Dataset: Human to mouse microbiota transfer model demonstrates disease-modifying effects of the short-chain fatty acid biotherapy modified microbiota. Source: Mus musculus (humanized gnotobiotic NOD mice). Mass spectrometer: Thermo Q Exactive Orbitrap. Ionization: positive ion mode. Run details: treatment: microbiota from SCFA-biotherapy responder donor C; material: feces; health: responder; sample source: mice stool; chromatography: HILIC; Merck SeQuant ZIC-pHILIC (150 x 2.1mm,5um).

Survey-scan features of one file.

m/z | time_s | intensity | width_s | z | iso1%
128.071 | 382 | 1.0e6 | 94 | - | -
243.087 | 383 | 3.0e6 | 86 | - | -
101.079 | 384 | 2.2e6 | 99 | - | -
134.081 | 390 | 2.3e6 | 99 | - | -
212.104 | 390 | 9.7e5 | 81 | - | -
158.082 | 393 | 3.9e6 | 87 | - | -
130.159 | 397 | 1.1e6 | 76 | - | -
295.081 | 397 | 1.0e6 | 58 | - | -
128.954 | 399 | 1.0e6 | 69 | - | -
440.278 | 404 | 2.0e6 | 46 | - | -
195.123 | 406 | 1.2e6 | 11 | - | -
124.059 | 421 | 1.9e6 | 83 | - | -
534.330 | 422 | 9.8e5 | 28 | 1 | 42
586.342 | 433 | 1.6e6 | 24 | 1 | 40
103.087 | 435 | 1.2e6 | 14 | - | -
400.245 | 441 | 9.0e5 | 61 | - | -
119.082 | 443 | 1.2e6 | 20 | - | -
276.196 | 445 | 2.2e6 | 58 | - | -
310.274 | 447 | 1.0e6 | 21 | - | -
144.983 | 448 | 4.0e6 | 17 | - | -
272.064 | 448 | 3.0e6 | 16 | - | -
146.981 | 448 | 1.9e6 | 17 | - | -
181.050 | 448 | 1.0e6 | 23 | - | -
273.076 | 449 | 1.5e6 | 14 | - | -
231.171 | 449 | 1.2e6 | 11 | - | -
195.123 | 449 | 9.2e5 | 13 | - | -
411.192 | 450 | 4.3e6 | 14 | 1 | 23
630.298 | 451 | 3.5e6 | 7 | 1 | 33
362.254 | 451 | 2.8e6 | 6 | 1 | 19
291.196 | 451 | 1.2e6 | 12 | - | -
393.225 | 452 | 1.3e6 | 5 | - | -
229.144 | 452 | 9.2e5 | 7 | - | -
506.360 | 453 | 1.8e6 | 6 | - | -
480.346 | 453 | 4.6e6 | 6 | 1 | 26
568.341 | 453 | 3.1e6 | 9 | - | -
381.183 | 453 | 2.7e6 | 5 | - | -
466.329 | 453 | 1.7e6 | 6 | - | -
325.155 | 453 | 1.3e6 | 16 | - | -
245.187 | 453 | 9.2e5 | 5 | - | -
438.299 | 454 | 4.5e6 | 7 | 1 | 25
113.335 | 454 | 1.3e6 | 5 | - | -
316.321 | 454 | 1.3e6 | 6 | - | -
281.093 | 455 | 4.7e6 | 7 | - | -
482.325 | 455 | 4.1e6 | 7 | - | -
306.149 | 455 | 3.8e6 | 8 | - | -
238.072 | 455 | 3.0e6 | 13 | - | -
556.299 | 455 | 2.2e6 | 13 | - | -
611.267 | 455 | 2.1e6 | 11 | - | -
453.846 | 455 | 1.7e6 | 9 | - | -
494.325 | 455 | 1.6e6 | 5 | - | -
394.149 | 455 | 1.1e6 | 6 | - | -
542.272 | 456 | 3.0e6 | 11 | 1 | 41
701.495 | 456 | 2.8e6 | 5 | - | -
480.309 | 456 | 2.7e6 | 6 | - | -
364.139 | 456 | 2.6e6 | 14 | - | -
334.129 | 456 | 2.0e6 | 9 | - | -
368.134 | 456 | 1.7e6 | 20 | - | -
356.134 | 456 | 1.3e6 | 6 | - | -
247.109 | 456 | 1.3e6 | 10 | - | -
296.149 | 457 | 3.7e6 | 7 | - | -
253.071 | 457 | 3.6e6 | 5 | - | -
219.087 | 457 | 3.5e6 | 10 | - | -
478.294 | 457 | 3.3e6 | 6 | - | -
264.087 | 457 | 3.3e6 | 9 | - | -
348.144 | 457 | 3.2e6 | 7 | - | -
468.308 | 457 | 2.7e6 | 6 | - | -
482.362 | 457 | 2.7e6 | 7 | - | -
350.124 | 457 | 2.6e6 | 12 | - | -
307.166 | 457 | 2.6e6 | 11 | - | -
308.150 | 457 | 1.9e6 | 6 | - | -
397.113 | 457 | 1.8e6 | 39 | - | -
291.134 | 457 | 1.8e6 | 7 | - | -
302.104 | 457 | 1.7e6 | 13 | - | -
323.142 | 457 | 1.5e6 | 5 | - | -
395.182 | 457 | 1.4e6 | 11 | - | -
341.151 | 457 | 1.3e6 | 10 | - | -
345.145 | 457 | 1.2e6 | 7 | - | -
287.103 | 457 | 1.2e6 | 6 | - | -
370.129 | 457 | 1.1e6 | 6 | - | -
248.114 | 458 | 5.1e6 | 7 | - | -
326.159 | 458 | 4.7e6 | 6 | - | -
298.097 | 458 | 4.5e6 | 5 | - | -
338.136 | 458 | 4.5e6 | 5 | - | -
323.124 | 458 | 4.3e6 | 6 | - | -
287.140 | 458 | 4.2e6 | 6 | - | -
639.325 | 458 | 4.2e6 | 12 | - | -
268.130 | 458 | 4.1e6 | 5 | - | -
208.134 | 458 | 4.0e6 | 5 | - | -
294.132 | 458 | 3.9e6 | 6 | - | -
344.280 | 458 | 3.9e6 | 5 | - | -
263.139 | 458 | 3.8e6 | 9 | - | -
340.138 | 458 | 3.6e6 | 14 | - | -
254.139 | 458 | 3.4e6 | 7 | - | -
361.140 | 458 | 3.4e6 | 6 | - | -
237.124 | 458 | 3.3e6 | 6 | - | -
292.118 | 458 | 3.3e6 | 13 | - | -
293.150 | 458 | 3.3e6 | 6 | - | -
206.118 | 458 | 3.2e6 | 5 | - | -
279.135 | 458 | 3.1e6 | 16 | - | -
335.160 | 458 | 3.1e6 | 18 | - | -
